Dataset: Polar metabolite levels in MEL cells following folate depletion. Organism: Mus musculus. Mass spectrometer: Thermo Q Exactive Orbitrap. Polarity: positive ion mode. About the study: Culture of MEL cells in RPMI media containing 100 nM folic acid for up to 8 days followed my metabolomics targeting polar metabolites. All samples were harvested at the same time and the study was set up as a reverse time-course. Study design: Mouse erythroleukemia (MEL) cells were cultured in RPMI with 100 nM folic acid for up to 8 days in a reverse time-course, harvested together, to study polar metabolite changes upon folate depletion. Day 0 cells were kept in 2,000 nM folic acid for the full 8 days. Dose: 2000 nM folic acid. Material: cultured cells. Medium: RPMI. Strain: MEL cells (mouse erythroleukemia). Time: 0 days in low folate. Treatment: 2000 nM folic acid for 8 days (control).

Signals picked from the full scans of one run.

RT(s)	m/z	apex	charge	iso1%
114	311.185	2.4e5	-	-
114	280.211	2.3e5	-	-
114	280.175	1.9e5	-	-
114	374.253	1.9e5	-	-
114	374.289	1.8e5	-	-
114	359.326	1.8e5	-	-
114	360.310	1.6e5	-	-
114	300.180	1.6e5	-	-
114	336.237	1.5e5	-	-
114	279.179	1.4e5	-	-
114	370.279	1.4e5	-	-
115	318.227	2.1e5	-	-
115	450.414	1.7e5	-	-
115	434.274	7.8e4	-	-
115	448.290	7.5e4	-	-
115	534.294	6.9e4	-	-
115	418.316	6.5e4	-	-
115	399.357	6.4e4	-	-
115	452.312	6.2e4	-	-
115	527.317	6.2e4	-	-
116	544.338	8.0e5	1	39
116	454.292	7.6e5	1	29
116	509.379	7.1e5	-	-
116	284.221	6.8e5	1	9
116	218.121	6.4e5	-	-
116	335.211	6.3e5	1	9
116	466.328	6.1e5	1	25
116	236.149	5.4e5	-	-
116	300.216	5.1e5	-	-
116	812.670	4.6e5	-	-
116	652.411	4.2e5	-	-
116	785.649	3.6e5	-	-
116	360.237	3.3e5	-	-
116	272.221	3.0e5	-	-
116	555.291	3.0e5	-	-
116	358.367	2.9e5	-	-
116	584.326	2.7e5	-	-
116	320.170	2.7e5	-	-
116	328.320	2.5e5	-	-
116	308.206	2.3e5	-	-
